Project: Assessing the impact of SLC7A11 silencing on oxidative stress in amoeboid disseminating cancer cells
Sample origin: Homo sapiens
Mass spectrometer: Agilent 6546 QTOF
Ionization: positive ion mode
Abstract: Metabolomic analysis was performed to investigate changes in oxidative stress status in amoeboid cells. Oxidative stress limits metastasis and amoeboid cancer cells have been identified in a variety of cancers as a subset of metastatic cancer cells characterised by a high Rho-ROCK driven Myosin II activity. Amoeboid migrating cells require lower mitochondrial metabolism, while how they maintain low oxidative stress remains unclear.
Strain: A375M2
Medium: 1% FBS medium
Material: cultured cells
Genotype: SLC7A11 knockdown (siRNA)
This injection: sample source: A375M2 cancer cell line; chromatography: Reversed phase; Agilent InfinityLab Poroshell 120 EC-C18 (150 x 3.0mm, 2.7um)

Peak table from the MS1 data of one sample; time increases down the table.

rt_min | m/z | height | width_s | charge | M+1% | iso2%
12.48 | 932.035 | 6.7e3 | 12 | - | - | -
12.48 | 1043.623 | 6.7e3 | 8 | 2 | 126 | -
12.48 | 853.946 | 6.4e3 | 9 | - | - | -
12.48 | 1177.349 | 6.3e3 | 12 | 3 | 137 | -
12.48 | 1327.152 | 6.2e3 | 7 | - | - | -
12.48 | 1324.905 | 6.1e3 | 8 | - | - | -
12.48 | 1184.132 | 6.0e3 | 8 | - | - | -
12.50 | 1460.475 | 2.3e4 | 11 | - | - | -
12.50 | 1138.591 | 2.2e4 | 16 | - | - | -
12.50 | 1040.128 | 1.7e4 | 16 | - | - | -
12.50 | 1140.803 | 1.6e4 | 12 | - | - | -
12.50 | 931.851 | 1.5e4 | 9 | - | - | -
12.50 | 1026.629 | 1.4e4 | 8 | - | - | -
12.50 | 852.365 | 1.3e4 | 12 | - | - | -
12.50 | 1158.250 | 1.3e4 | 12 | - | - | -
12.50 | 1040.320 | 1.3e4 | 6 | - | - | -
12.50 | 1042.326 | 1.3e4 | 14 | - | - | -
12.50 | 1300.407 | 1.3e4 | 10 | - | - | -
12.50 | 1026.745 | 1.2e4 | 5 | - | - | -
12.50 | 1304.399 | 1.2e4 | 10 | 2 | 102 | -
12.50 | 1302.782 | 1.2e4 | 12 | - | - | -
12.50 | 1162.469 | 1.2e4 | 9 | - | - | -
12.50 | 1299.806 | 1.2e4 | 8 | - | - | -
12.50 | 1283.293 | 1.1e4 | 11 | - | - | -
12.50 | 1283.026 | 1.1e4 | 13 | 2 | 91 | -
12.50 | 1460.900 | 1.1e4 | 9 | - | - | -
12.50 | 1282.662 | 1.1e4 | 10 | 2 | 111 | -
12.50 | 1155.148 | 1.1e4 | 12 | 3 | 244 | -
12.50 | 1321.773 | 1.0e4 | 13 | - | - | -
12.50 | 1040.532 | 1.0e4 | 13 | - | - | -
12.50 | 1177.470 | 9.6e3 | 14 | - | - | -
12.50 | 1321.916 | 9.5e3 | 16 | - | - | -
12.50 | 1059.922 | 9.3e3 | 13 | - | - | -
12.50 | 1177.581 | 9.2e3 | 12 | - | - | -
12.50 | 1046.122 | 8.8e3 | 11 | 2 | 98 | -
12.50 | 1277.289 | 8.6e3 | 15 | - | - | -
12.50 | 1022.583 | 8.2e3 | 15 | - | - | -
12.50 | 1488.455 | 8.0e3 | 5 | - | - | -
12.50 | 1042.544 | 8.0e3 | 12 | - | - | -
12.50 | 1281.168 | 8.0e3 | 11 | - | - | -
12.50 | 1302.541 | 7.8e3 | 9 | - | - | -
12.50 | 1057.625 | 7.8e3 | 10 | - | - | -
12.50 | 1463.619 | 7.3e3 | 5 | - | - | -
12.50 | 1491.035 | 7.2e3 | 8 | - | - | -
12.50 | 1162.243 | 7.2e3 | 15 | - | - | -
12.50 | 1136.203 | 7.0e3 | 12 | 2 | 177 | -
12.50 | 1180.251 | 6.6e3 | 6 | - | - | -
12.50 | 1028.727 | 6.1e3 | 12 | 2 | 144 | -
12.51 | 1155.700 | 2.1e4 | 14 | - | - | -
12.51 | 1027.032 | 1.4e4 | 12 | - | - | -
12.51 | 1485.748 | 1.3e4 | 8 | - | - | -
12.51 | 1026.929 | 1.2e4 | 11 | - | - | -
12.51 | 1175.136 | 1.1e4 | 16 | - | - | -
12.51 | 1160.360 | 1.1e4 | 11 | - | - | -
12.51 | 854.113 | 1.1e4 | 7 | - | - | -
12.51 | 852.205 | 1.0e4 | 9 | - | - | -
12.51 | 1283.282 | 1.0e4 | 14 | - | - | -
12.51 | 1305.163 | 9.8e3 | 11 | - | - | -
12.51 | 1283.406 | 9.8e3 | 16 | - | - | -
12.51 | 1044.522 | 9.4e3 | 11 | - | - | -
12.51 | 1155.132 | 9.2e3 | 11 | 3 | 285 | -
12.51 | 945.752 | 9.1e3 | 11 | - | - | -
12.51 | 1321.646 | 8.7e3 | 11 | - | - | -
12.51 | 1179.695 | 8.5e3 | 8 | - | - | -
12.51 | 1136.094 | 8.4e3 | 7 | - | - | -
12.51 | 1281.054 | 8.0e3 | 10 | - | - | -
12.51 | 1162.020 | 7.6e3 | 8 | 3 | 106 | -
12.51 | 933.026 | 7.3e3 | 9 | - | - | -
12.51 | 1280.296 | 7.2e3 | 16 | 2 | 200 | -
12.53 | 1140.586 | 1.3e4 | 16 | - | - | -
12.53 | 1044.425 | 1.0e4 | 16 | - | - | -
12.53 | 1157.817 | 1.0e4 | 7 | 3 | 128 | -
12.53 | 1039.838 | 9.7e3 | 14 | - | - | -
12.53 | 1140.909 | 9.6e3 | 6 | - | - | -
12.53 | 1160.696 | 8.0e3 | 13 | - | - | -
12.53 | 1136.723 | 7.8e3 | 11 | - | - | -
12.53 | 1182.024 | 7.3e3 | 7 | - | - | -
12.53 | 1143.591 | 6.7e3 | 8 | - | - | -
12.53 | 1277.855 | 6.7e3 | 11 | - | - | -
12.53 | 1164.688 | 6.7e3 | 7 | - | - | -
12.55 | 1136.500 | 1.6e4 | 8 | - | - | -
12.55 | 1022.133 | 1.3e4 | 6 | - | - | -
12.55 | 1485.761 | 1.0e4 | 10 | - | - | -
12.55 | 1179.462 | 9.2e3 | 15 | - | - | -
12.55 | 1304.411 | 8.2e3 | 13 | 2 | 87 | -
12.55 | 1150.034 | 7.9e3 | 28 | - | - | -
12.55 | 1140.151 | 7.8e3 | 6 | - | - | -
12.55 | 1293.534 | 7.7e3 | 23 | - | - | -
12.55 | 1304.637 | 7.6e3 | 11 | - | - | -
12.55 | 932.930 | 7.3e3 | 9 | - | - | -
12.55 | 1057.528 | 7.2e3 | 10 | - | - | -
12.55 | 1322.287 | 6.6e3 | 9 | - | - | -
12.55 | 1043.731 | 6.5e3 | 12 | - | - | -
12.56 | 1300.174 | 1.6e4 | 20 | - | - | -
12.56 | 1485.188 | 7.7e3 | 7 | - | - | -
12.56 | 196.915 | 7.3e3 | 5 | - | - | -
12.56 | 1304.793 | 6.3e3 | 11 | - | - | -
12.58 | 1158.151 | 9.3e3 | 7 | - | - | -
12.58 | 1025.016 | 7.7e3 | 10 | - | - | -
12.58 | 140.949 | 7.3e3 | 170 | - | - | -
12.58 | 1182.028 | 6.1e3 | 7 | - | - | -
12.58 | 1299.683 | 5.9e3 | 12 | - | - | -
12.58 | 1159.353 | 4.8e3 | 6 | 3 | 149 | -
12.60 | 1278.430 | 1.2e4 | 20 | - | - | -
12.60 | 1304.667 | 1.0e4 | 15 | - | - | -
12.60 | 1149.706 | 9.4e3 | 15 | - | - | -
12.60 | 1155.383 | 8.5e3 | 8 | - | - | -
12.60 | 1280.674 | 8.1e3 | 21 | - | - | -
12.60 | 1293.416 | 7.0e3 | 20 | - | - | -
12.60 | 1044.231 | 6.3e3 | 12 | - | - | -
12.60 | 1042.337 | 6.1e3 | 5 | - | - | -
12.60 | 1299.419 | 6.1e3 | 7 | 1 | 121 | -
12.61 | 1149.826 | 9.1e3 | 29 | - | - | -
12.61 | 1136.573 | 8.2e3 | 5 | - | - | -
12.61 | 1040.318 | 6.7e3 | 9 | - | - | -
12.63 | 1150.048 | 9.3e3 | 23 | - | - | -
12.63 | 289.119 | 6.9e3 | 4 | - | - | -
12.63 | 1034.841 | 6.6e3 | 12 | - | - | -
12.63 | 1293.169 | 6.5e3 | 4 | 2 | 98 | -
12.63 | 1315.541 | 5.9e3 | 7 | - | - | -
12.63 | 1152.481 | 5.9e3 | 19 | - | - | -
12.63 | 1150.375 | 5.7e3 | 8 | - | - | -
12.63 | 1160.377 | 5.6e3 | 7 | - | - | -
12.63 | 1037.235 | 5.4e3 | 4 | - | - | -
12.65 | 1150.151 | 8.4e3 | 22 | - | - | -
12.65 | 931.581 | 8.2e3 | 13 | - | - | -
12.65 | 1149.588 | 6.5e3 | 10 | 3 | 139 | -
12.65 | 1299.643 | 6.2e3 | 6 | - | - | -
12.65 | 1034.737 | 5.8e3 | 13 | - | - | -
12.66 | 1035.041 | 9.3e3 | 24 | - | - | -
12.66 | 1035.141 | 8.0e3 | 23 | - | - | -
12.66 | 126.935 | 5.0e3 | 7 | - | - | -
12.66 | 1300.420 | 4.8e3 | 13 | - | - | -
12.66 | 942.943 | 4.8e3 | 6 | - | - | -
12.68 | 1136.377 | 1.2e4 | 17 | - | - | -
12.68 | 1293.547 | 7.9e3 | 17 | - | - | -
12.68 | 929.954 | 6.3e3 | 7 | - | - | -
12.70 | 1149.930 | 9.5e3 | 29 | - | - | -
12.70 | 1140.141 | 7.4e3 | 12 | - | - | -
12.70 | 1155.488 | 7.3e3 | 16 | - | - | -
12.70 | 1169.480 | 6.0e3 | 8 | - | - | -
12.71 | 218.887 | 9.2e3 | 150 | - | - | -
12.71 | 931.670 | 8.7e3 | 5 | - | - | -
12.71 | 1138.605 | 8.1e3 | 8 | - | - | -
12.71 | 1135.597 | 7.3e3 | 30 | - | - | -
12.71 | 588.819 | 6.6e3 | 80 | - | - | -
12.71 | 126.053 | 6.5e3 | 35 | - | - | -
12.71 | 1035.344 | 5.8e3 | 15 | - | - | -
12.71 | 396.886 | 5.6e3 | 9 | - | - | -
12.73 | 1135.707 | 1.2e4 | 14 | - | - | -
12.73 | 566.840 | 7.4e3 | 108 | - | - | -
12.73 | 1138.821 | 6.4e3 | 14 | - | - | -
12.73 | 1299.763 | 5.6e3 | 26 | - | - | -
12.73 | 626.766 | 4.6e3 | 6 | - | - | -
12.75 | 325.112 | 1.1e4 | 9 | - | - | -
12.75 | 1024.534 | 8.9e3 | 17 | - | - | -
12.75 | 1082.504 | 7.5e3 | 7 | - | - | -
12.75 | 374.903 | 7.2e3 | 7 | - | - | -
12.75 | 1184.574 | 6.2e3 | 11 | - | - | -
12.75 | 1193.059 | 6.1e3 | 6 | - | - | -
12.75 | 1193.255 | 6.1e3 | 8 | - | - | -
12.75 | 1318.414 | 4.8e3 | 8 | - | - | -
12.76 | 1135.817 | 1.3e4 | 13 | - | - | -
12.76 | 1188.951 | 8.5e3 | 6 | - | - | -
12.76 | 1188.767 | 7.5e3 | 5 | - | - | -
12.76 | 1193.365 | 7.0e3 | 7 | - | - | -
12.76 | 1188.666 | 7.0e3 | 12 | - | - | -
12.76 | 1191.269 | 6.6e3 | 4 | - | - | -
12.76 | 1080.875 | 6.2e3 | 5 | - | - | -
12.76 | 1293.313 | 5.8e3 | 9 | 2 | 126 | -
12.76 | 1191.051 | 5.8e3 | 8 | - | - | -
12.76 | 1188.866 | 5.8e3 | 6 | - | - | -
12.76 | 1082.690 | 5.7e3 | 5 | - | - | -
12.76 | 1078.876 | 5.6e3 | 5 | - | - | -
12.76 | 1159.699 | 4.8e3 | 15 | - | - | -
12.78 | 1022.842 | 8.6e3 | 14 | - | - | -
12.78 | 1190.955 | 7.8e3 | 4 | - | - | -
12.78 | 1186.858 | 7.0e3 | 8 | - | - | -
12.78 | 1184.461 | 6.5e3 | 11 | - | - | -
12.78 | 1080.782 | 6.4e3 | 4 | - | - | -
12.78 | 1191.358 | 6.3e3 | 5 | - | - | -
12.78 | 1035.130 | 5.9e3 | 10 | - | - | -
12.78 | 1082.598 | 5.8e3 | 6 | - | - | -
12.78 | 1280.425 | 4.8e3 | 10 | - | - | -
12.78 | 1026.731 | 4.5e3 | 7 | - | - | -
12.80 | 351.095 | 2.0e4 | 6 | - | - | -
12.80 | 1136.276 | 8.9e3 | 15 | - | - | -
12.80 | 1188.565 | 6.9e3 | 6 | 2 | 80 | -
12.80 | 929.392 | 5.9e3 | 12 | - | - | -
12.80 | 1184.366 | 5.8e3 | 5 | - | - | -
12.80 | 1149.919 | 5.8e3 | 12 | - | - | -
12.80 | 1318.281 | 5.3e3 | 8 | - | - | -
12.80 | 1037.343 | 4.7e3 | 8 | - | - | -
12.81 | 1293.299 | 6.5e3 | 27 | - | - | -
12.81 | 1277.677 | 6.2e3 | 33 | - | - | -
12.81 | 1022.142 | 6.1e3 | 15 | - | - | -
12.81 | 475.318 | 5.2e3 | 10 | - | - | -
12.81 | 1039.814 | 4.6e3 | 7 | - | - | -
12.83 | 328.159 | 2.3e4 | 5 | - | - | -
12.83 | 306.178 | 1.4e4 | 5 | - | - | -
12.83 | 257.123 | 1.1e4 | 4 | - | - | -
12.83 | 1293.422 | 6.6e3 | 24 | - | - | -
12.83 | 1278.276 | 5.9e3 | 8 | - | - | -
12.83 | 940.757 | 5.6e3 | 8 | - | - | -
12.83 | 1300.019 | 5.5e3 | 16 | - | - | -
12.83 | 1039.929 | 4.8e3 | 12 | - | - | -
12.85 | 280.133 | 8.4e3 | 4 | - | - | -
12.85 | 1034.942 | 6.2e3 | 20 | - | - | -
12.85 | 1160.027 | 4.6e3 | 10 | - | - | -
12.85 | 1155.460 | 4.6e3 | 11 | - | - | -
12.86 | 296.156 | 1.2e4 | 5 | - | - | -
12.86 | 318.139 | 7.7e3 | 5 | - | - | -
12.86 | 283.112 | 6.8e3 | 6 | - | - | -
12.86 | 1299.917 | 6.6e3 | 22 | - | - | -
12.86 | 1150.163 | 6.1e3 | 13 | - | - | -
12.86 | 1140.813 | 5.6e3 | 8 | - | - | -
12.86 | 1024.546 | 5.5e3 | 5 | - | - | -
12.86 | 626.766 | 4.7e3 | 17 | - | - | -
12.86 | 1460.483 | 4.6e3 | 6 | - | - | -
12.88 | 1277.432 | 6.4e3 | 9 | 2 | 166 | -
12.88 | 1155.821 | 6.4e3 | 9 | - | - | -
12.88 | 1024.739 | 5.8e3 | 20 | - | - | -
12.88 | 249.155 | 5.6e3 | 136 | - | - | -
12.90 | 1040.138 | 6.9e3 | 12 | - | - | -
12.90 | 1138.694 | 6.5e3 | 24 | - | - | -
12.91 | 1136.159 | 1.1e4 | 5 | - | - | -
12.91 | 1293.798 | 5.1e3 | 13 | - | - | -
12.91 | 1024.843 | 5.0e3 | 17 | - | - | -
12.91 | 1322.024 | 4.9e3 | 6 | - | - | -
12.93 | 1136.043 | 9.8e3 | 6 | - | - | -
12.93 | 1277.664 | 8.2e3 | 21 | - | - | -
12.93 | 1277.552 | 5.5e3 | 6 | - | - | -
12.95 | 610.800 | 6.4e3 | 38 | - | - | -
12.95 | 1425.705 | 5.8e3 | 6 | - | - | -
12.95 | 1302.536 | 5.1e3 | 6 | - | - | -
12.95 | 1426.206 | 4.5e3 | 5 | - | - | -
12.96 | 1222.187 | 1.4e4 | 7 | - | - | -
12.96 | 1222.327 | 1.4e4 | 6 | - | - | -
12.96 | 1222.471 | 1.4e4 | 7 | - | - | -
12.96 | 1069.663 | 1.2e4 | 5 | - | - | -
12.96 | 1222.031 | 1.1e4 | 7 | - | - | -
12.96 | 1222.047 | 1.1e4 | 7 | - | - | -
12.96 | 1222.613 | 1.1e4 | 6 | - | - | -
12.96 | 581.167 | 9.8e3 | 8 | - | - | -
12.96 | 1069.786 | 9.3e3 | 6 | - | - | -
12.96 | 1069.539 | 9.1e3 | 9 | - | - | -
12.96 | 1222.343 | 9.1e3 | 7 | - | - | -
12.96 | 1222.753 | 8.5e3 | 6 | - | - | -
12.96 | 1069.425 | 7.8e3 | 6 | 2 | 105 | -
12.96 | 285.323 | 7.4e3 | 6 | - | - | -
12.96 | 374.901 | 7.1e3 | 127 | - | - | -
12.96 | 1022.738 | 6.9e3 | 26 | - | - | -
12.96 | 1300.041 | 6.6e3 | 15 | - | - | -
12.96 | 1221.885 | 6.1e3 | 7 | - | - | -
12.96 | 1425.876 | 5.9e3 | 4 | - | - | -
12.96 | 1425.548 | 5.9e3 | 7 | 2 | 107 | -
12.96 | 1277.417 | 4.9e3 | 11 | - | - | -
12.96 | 1227.459 | 4.7e3 | 4 | - | - | -
12.98 | 1069.801 | 7.9e3 | 9 | - | - | -
12.98 | 1221.900 | 7.4e3 | 5 | - | - | -
12.98 | 1136.380 | 6.5e3 | 38 | - | - | -
12.98 | 1069.675 | 6.0e3 | 8 | - | - | -
12.98 | 1425.891 | 5.3e3 | 4 | - | - | -
12.98 | 1293.550 | 4.9e3 | 31 | - | - | -
12.98 | 295.148 | 4.8e3 | 10 | - | - | -
12.98 | 219.171 | 4.5e3 | 4 | - | - | -
13.00 | 252.154 | 6.6e3 | 4 | - | - | -
13.00 | 1222.488 | 5.7e3 | 6 | - | - | -
13.01 | 283.111 | 6.4e3 | 4 | - | - | -
13.01 | 929.400 | 5.1e3 | 18 | - | - | -
13.03 | 1136.039 | 8.6e3 | 18 | - | - | -
13.03 | 1277.939 | 6.1e3 | 11 | - | - | -
13.05 | 1022.426 | 7.1e3 | 16 | - | - | -
13.06 | 1022.642 | 6.7e3 | 9 | - | - | -
13.06 | 632.783 | 6.0e3 | 105 | - | - | -
13.06 | 403.226 | 5.2e3 | 5 | - | - | -
13.06 | 1022.614 | 4.8e3 | 8 | - | - | -
13.06 | 1277.806 | 4.7e3 | 28 | - | - | -
13.08 | 523.174 | 1.3e4 | 7 | 1 | 34 | -
13.08 | 483.182 | 9.6e3 | 5 | - | - | -
13.08 | 1136.051 | 5.0e3 | 5 | - | - | -
13.10 | 174.056 | 5.9e3 | 4 | - | - | -
13.10 | 109.942 | 4.7e3 | 69 | - | - | -
13.11 | 287.302 | 1.7e4 | 6 | - | - | -
13.11 | 356.360 | 1.4e4 | 6 | - | - | -
13.11 | 1022.742 | 6.1e3 | 27 | - | - | -
13.11 | 1135.694 | 6.0e3 | 29 | - | - | -
13.13 | 147.079 | 1.4e4 | 4 | - | - | -
13.13 | 1278.179 | 7.3e3 | 34 | - | - | -
13.13 | 1138.585 | 4.8e3 | 47 | - | - | -
13.13 | 374.913 | 4.6e3 | 81 | - | - | -
13.15 | 447.252 | 6.7e3 | 5 | - | - | -
13.15 | 396.897 | 4.8e3 | 35 | - | - | -
13.16 | 1022.435 | 6.2e3 | 25 | - | - | -
13.16 | 102.942 | 4.8e3 | 102 | - | - | -
13.16 | 1277.549 | 4.7e3 | 18 | - | - | -
13.18 | 648.747 | 4.8e3 | 95 | - | - | -
13.21 | 346.255 | 1.3e4 | 4 | - | - | -
13.21 | 313.195 | 9.4e3 | 5 | - | - | -
13.21 | 1135.939 | 5.1e3 | 10 | - | - | -
13.23 | 610.802 | 7.2e3 | 153 | - | - | -
13.25 | 389.247 | 1.4e4 | 14 | 1 | 29 | -
13.25 | 626.766 | 6.2e3 | 106 | - | - | -
13.25 | 236.908 | 4.6e3 | 15 | - | - | -
13.26 | 1136.049 | 5.5e3 | 29 | - | - | -
13.28 | 301.113 | 1.1e4 | 5 | - | - | -
13.30 | 1277.791 | 7.5e3 | 10 | - | - | -
13.30 | 1022.525 | 4.8e3 | 11 | - | - | -
13.31 | 386.370 | 1.1e4 | 6 | - | - | -
13.31 | 372.149 | 7.5e3 | 9 | - | - | -
13.33 | 396.891 | 6.1e3 | 56 | - | - | -
13.35 | 1136.032 | 5.5e3 | 12 | - | - | -
13.35 | 331.212 | 5.0e3 | 5 | - | - | -
13.35 | 524.242 | 4.9e3 | 4 | - | - | -
13.36 | 626.773 | 5.1e3 | 11 | - | - | -
13.38 | 1278.166 | 5.2e3 | 25 | - | - | -
13.40 | 338.154 | 1.1e4 | 5 | - | - | -
13.40 | 221.188 | 8.3e3 | 12 | - | - | -
13.40 | 353.312 | 5.1e3 | 4 | - | - | -
13.43 | 289.119 | 1.6e4 | 6 | - | - | -
13.43 | 1149.821 | 4.7e3 | 4 | - | - | -
13.45 | 626.760 | 4.8e3 | 5 | - | - | -
13.46 | 226.251 | 1.7e4 | 6 | - | - | -
13.46 | 418.875 | 5.7e3 | 69 | - | - | -
13.48 | 240.266 | 1.4e4 | 6 | - | - | -
13.48 | 1278.048 | 5.8e3 | 33 | - | - | -
13.50 | 190.084 | 1.6e4 | 6 | - | - | -
13.50 | 379.326 | 5.6e3 | 7 | - | - | -
13.50 | 143.116 | 5.0e3 | 6 | - | - | -
13.50 | 284.292 | 4.9e3 | 6 | - | - | -
13.51 | 306.178 | 1.8e4 | 6 | 1 | 23 | -
13.51 | 633.331 | 1.3e4 | 4 | - | - | -
13.51 | 296.292 | 1.3e4 | 8 | - | - | -
13.51 | 339.333 | 1.0e4 | 8 | - | - | -
13.51 | 344.134 | 9.9e3 | 6 | - | - | -
13.51 | 315.174 | 7.8e3 | 12 | - | - | -
13.51 | 310.307 | 5.7e3 | 7 | - | - | -
13.51 | 158.967 | 4.6e3 | 6 | - | - | -
13.53 | 340.318 | 8.3e3 | 8 | - | - | -
13.55 | 537.393 | 5.6e3 | 7 | - | - | -
13.55 | 604.787 | 5.1e3 | 70 | - | - | -
13.56 | 372.867 | 4.9e3 | 115 | - | - | -
13.58 | 357.084 | 1.3e4 | 6 | - | - | -
13.60 | 196.915 | 8.8e3 | 74 | - | - | -
13.61 | 214.925 | 1.3e4 | 9 | - | - | -
13.61 | 301.318 | 8.7e3 | 8 | - | - | -
13.61 | 440.859 | 4.8e3 | 11 | - | - | -
13.61 | 852.709 | 4.5e3 | 43 | - | - | -
13.63 | 507.147 | 1.0e4 | 5 | - | - | -
13.63 | 236.909 | 4.6e3 | 22 | - | - | -
13.66 | 375.166 | 7.7e3 | 4 | - | - | -
13.66 | 461.268 | 6.7e3 | 14 | - | - | -
13.66 | 252.863 | 5.2e3 | 134 | - | - | -
13.68 | 493.011 | 6.6e3 | 6 | - | - | -
13.68 | 118.927 | 5.5e3 | 156 | - | - | -
13.68 | 320.156 | 5.2e3 | 4 | - | - | -
13.70 | 398.129 | 2.2e4 | 5 | 1 | 25 | -
13.71 | 202.923 | 1.0e4 | 305 | - | - | -
13.71 | 483.421 | 6.7e3 | 6 | - | - | -
13.73 | 1277.795 | 4.8e3 | 27 | - | - | -
13.73 | 218.909 | 4.6e3 | 93 | - | - | -
13.75 | 311.265 | 5.5e3 | 5 | - | - | -
13.76 | 285.324 | 8.1e3 | 7 | - | - | -
13.78 | 304.884 | 6.4e3 | 59 | - | - | -
13.78 | 136.930 | 5.7e3 | 70 | - | - | -
13.78 | 503.278 | 5.3e3 | 7 | - | - | -
13.80 | 254.113 | 5.2e3 | 5 | - | - | -
13.81 | 126.935 | 6.0e3 | 106 | - | - | -
13.81 | 418.871 | 5.7e3 | 21 | - | - | -
13.81 | 396.895 | 4.9e3 | 34 | - | - | -
13.83 | 632.788 | 5.0e3 | 5 | - | - | -
13.83 | 1022.444 | 4.9e3 | 6 | - | - | -
13.83 | 547.304 | 4.7e3 | 8 | - | - | -
13.85 | 282.890 | 6.1e3 | 198 | - | - | -
13.86 | 434.841 | 1.2e4 | 176 | - | - | -
13.86 | 226.178 | 6.0e3 | 4 | - | - | -
13.86 | 1022.648 | 4.5e3 | 47 | - | - | -
13.90 | 298.868 | 1.4e4 | 163 | - | - | -
13.90 | 440.856 | 5.5e3 | 77 | - | - | -
13.93 | 424.107 | 7.1e3 | 5 | - | - | -
13.95 | 471.216 | 1.6e4 | 10 | 1 | 21 | -
13.96 | 471.179 | 1.1e4 | 5 | - | - | -
13.96 | 1208.445 | 6.9e3 | 7 | - | - | -
13.96 | 1409.846 | 5.7e3 | 6 | - | - | -
13.96 | 1208.877 | 5.6e3 | 7 | - | - | -
13.96 | 1208.856 | 5.2e3 | 7 | - | - | -
13.98 | 1209.019 | 7.3e3 | 8 | - | - | -
13.98 | 136.930 | 6.6e3 | 58 | - | - | -
13.98 | 1208.734 | 5.8e3 | 10 | - | - | -
13.98 | 1208.601 | 5.6e3 | 10 | - | - | -
13.98 | 1410.013 | 4.7e3 | 8 | - | - | -
13.98 | 1211.727 | 4.6e3 | 7 | - | - | -
14.00 | 588.827 | 5.8e3 | 8 | - | - | -
14.00 | 1208.581 | 5.7e3 | 9 | - | - | -
14.00 | 1208.298 | 4.7e3 | 9 | 1 | 93 | -
14.01 | 1209.032 | 5.2e3 | 6 | - | - | -
14.03 | 420.206 | 9.8e3 | 6 | - | - | -
14.05 | 221.188 | 4.5e3 | 34 | - | - | -
14.06 | 186.220 | 1.6e4 | 5 | - | - | -
14.08 | 450.807 | 7.2e3 | 139 | - | - | -
